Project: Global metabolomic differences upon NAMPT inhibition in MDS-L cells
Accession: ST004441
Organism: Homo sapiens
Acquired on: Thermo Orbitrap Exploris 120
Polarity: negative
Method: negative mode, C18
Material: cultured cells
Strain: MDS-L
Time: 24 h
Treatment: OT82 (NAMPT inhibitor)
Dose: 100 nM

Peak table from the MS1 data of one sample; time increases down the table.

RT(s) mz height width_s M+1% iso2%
231 364.961 5.1e4 7 - -
231 143.916 3.8e4 6 - -
231 98.967 2.7e4 6 - -
231 137.892 4.6e4 10 - -
231 258.913 3.5e4 27 - -
232 140.012 2.9e4 10 - -
232 177.903 2.6e4 14 - -
232 136.892 4.0e5 11 - -
232 135.895 1.3e5 11 - -
232 244.095 4.2e4 2 - -
232 282.958 1.1e5 14 - -
232 297.244 7.4e4 6 - -
232 411.348 3.7e4 2 - -
232 199.170 1.3e5 3 - -
233 176.895 6.8e4 13 - -
233 339.003 5.3e4 9 - -
233 88.988 9.0e4 16 - -
233 132.900 6.2e4 9 - -
233 299.259 3.4e4 5 - -
233 173.009 3.2e4 15 - -
233 181.947 2.8e4 9 - -
233 78.959 3.6e5 8 - -
233 298.932 8.3e4 19 - -
233 227.202 7.3e4 10 - -
233 216.919 5.3e4 18 - -
233 318.891 3.8e4 18 - -
233 478.828 3.3e4 11 - -
234 178.973 2.0e5 16 - -
234 174.947 1.9e5 21 - -
234 196.904 5.4e4 12 - -
234 213.186 4.9e4 6 - -
234 260.892 4.4e4 14 - -
234 412.882 2.9e4 13 - -
234 274.887 4.3e4 16 - -
234 342.895 3.8e4 14 - -
234 401.302 3.7e4 5 - -
234 440.872 2.7e4 9 - -
234 336.887 1.0e5 15 - -
234 358.869 5.1e4 14 - -
235 260.976 9.1e4 15 - -
235 340.872 2.6e4 23 - -
235 350.860 4.8e4 8 - -
235 476.805 2.7e4 17 - -
235 192.911 2.4e5 14 - -
235 274.872 9.2e4 10 - -
235 273.883 9.2e4 11 - -
236 216.928 1.8e5 16 - -
236 99.009 2.8e4 2 - -
236 416.779 2.5e4 15 - -
236 118.952 4.2e4 16 - -
236 136.962 3.8e4 22 - -
236 356.846 4.2e4 18 - -
236 132.923 2.9e4 8 - -
236 438.761 2.7e4 12 - -
236 276.895 2.6e4 11 - -
236 198.918 8.8e4 16 - -
236 456.846 5.0e4 12 - -
236 318.877 2.7e4 11 - -
237 314.905 1.0e5 13 - -
237 338.836 5.0e4 16 - -
237 320.914 3.8e4 11 - -
237 316.854 1.1e5 16 - -
237 154.928 6.3e4 10 - -
237 200.955 5.1e4 37 - -
237 436.813 4.7e4 15 - -
237 217.854 2.7e5 16 - -
237 197.895 8.7e4 15 - -
237 317.890 2.7e4 14 - -
238 218.852 6.8e4 15 - -
238 434.864 4.5e4 9 - -
238 336.878 3.8e4 15 - -
238 82.954 3.8e4 18 - -
238 297.820 2.9e4 13 - -
238 372.808 4.2e4 9 - -
238 89.024 1.5e5 29 - -
238 176.936 1.0e5 15 - -
238 296.829 4.8e4 11 - -
238 191.020 4.7e4 15 - -
238 316.844 3.2e4 18 - -
239 78.959 3.2e5 4 - -
239 214.859 1.2e5 15 - -
239 296.820 9.7e4 13 - -
239 292.837 7.3e4 13 - -
239 232.902 2.6e4 10 - -
239 161.100 6.8e4 15 - -
239 83.025 1.3e5 6 - -
240 316.779 3.2e4 10 - -
240 178.884 2.8e4 13 - -
241 236.887 1.0e5 23 - -
241 156.921 6.3e4 45 - -
241 426.022 2.8e4 24 - -
242 118.927 1.6e5 1 - -
242 124.040 4.6e4 15 - -
243 106.041 9.7e4 4 - -
243 318.802 5.0e4 17 - -
244 118.927 1.5e5 6 - -
244 78.959 2.6e5 1 - -
244 154.928 5.6e4 7 - -
244 74.025 1.4e5 20 - -
245 162.893 1.1e5 11 - -
246 257.846 2.5e4 21 - -
246 256.846 1.0e5 24 - -
250 124.040 5.3e4 10 - -
250 272.820 4.0e4 15 - -
250 96.960 1.6e5 17 - -
250 154.928 3.9e4 5 - -
251 99.009 3.2e4 15 - -
251 109.041 7.8e4 7 - -
252 94.030 2.9e4 15 - -
252 78.959 1.8e5 10 - -
253 74.025 1.6e5 5 - -
254 386.943 3.5e4 9 - -
254 240.947 2.7e4 34 - -
254 474.941 2.9e4 6 - -
255 434.949 2.9e4 8 - -
255 458.910 2.9e4 6 - -
255 376.907 2.8e4 6 - -
255 181.009 1.5e5 12 - -
255 314.969 2.5e4 4 - -
255 68.014 1.2e5 7 - -
255 116.972 1.1e5 8 - -
255 392.938 4.1e4 6 - -
255 124.002 3.4e4 8 - -
255 164.978 3.1e4 8 - -
256 99.009 2.8e4 2 - -
256 223.020 4.0e4 8 - -
256 162.893 1.1e5 4 - -
256 106.041 1.5e5 15 - -
256 142.020 1.1e5 18 - -
259 121.030 7.3e4 4 - -
261 124.040 5.8e4 6 - -
261 127.040 3.5e4 4 - -
261 116.972 9.4e4 2 - -
262 106.041 1.5e5 15 - -
262 109.041 9.9e4 11 - -
262 75.009 1.0e5 11 - -
263 116.972 8.9e4 10 - -
263 94.030 3.5e4 9 - -
264 121.030 7.3e4 5 - -
264 124.040 6.1e4 4 - -
264 116.035 5.6e4 11 - -
265 86.025 9.5e4 17 - -
266 124.040 6.7e4 4 - -
266 115.051 1.3e5 25 - -
266 109.041 1.0e5 5 - -
266 127.040 3.2e4 5 - -
267 94.030 3.2e4 5 - -
267 121.030 7.6e4 5 - -
268 96.960 1.2e5 7 - -
268 127.040 2.8e4 2 - -
269 89.024 1.1e5 1 - -
269 78.959 1.1e5 3 - -
270 127.040 3.0e4 2 - -
270 124.040 6.9e4 2 - -
271 78.959 9.8e4 3 - -
271 109.041 9.0e4 2 - -
271 122.036 2.5e4 5 - -
272 89.024 1.1e5 4 - -
272 124.040 7.4e4 3 - -
272 109.041 9.8e4 3 - -
272 122.036 3.1e4 2 - -
274 143.035 2.5e4 2 - -
274 115.051 1.3e5 8 - -
274 99.020 6.5e4 23 - -
274 97.041 1.1e5 26 - -
274 78.959 1.0e5 8 - -
275 162.893 1.5e5 39 - -
275 121.030 8.7e4 5 - -
275 93.021 1.2e5 16 - -
276 134.047 4.2e4 9 - -
276 127.040 3.3e4 8 - -
278 116.972 9.0e4 10 - -
278 85.004 7.7e4 17 - -
278 93.021 1.1e5 4 - -
278 124.040 6.4e4 3 - -
278 115.051 1.5e5 13 - -
278 121.030 8.0e4 8 - -
279 181.009 7.2e4 2 - -
279 96.960 1.2e5 16 - -
280 113.024 6.3e4 26 - -
280 109.041 9.4e4 6 - -
281 124.040 5.5e4 1 - -
281 93.021 1.1e5 3 - -
282 172.958 8.5e4 2 - -
282 97.041 1.1e5 5 7 -
282 134.047 4.0e4 8 - -
283 85.004 8.1e4 5 - -
284 181.009 7.8e4 5 - -
284 124.040 7.1e4 3 - -
285 89.024 1.1e5 10 - -
285 127.040 3.4e4 5 - -
285 86.025 1.3e5 18 - -
286 94.030 2.7e4 1 - -
288 121.030 8.3e4 3 - -
288 109.041 8.9e4 12 - -
288 126.905 6.7e4 28 - -
288 124.040 6.6e4 3 - -
289 85.004 9.8e4 6 - -
289 93.021 1.2e5 6 - -
289 87.009 7.7e4 8 - -
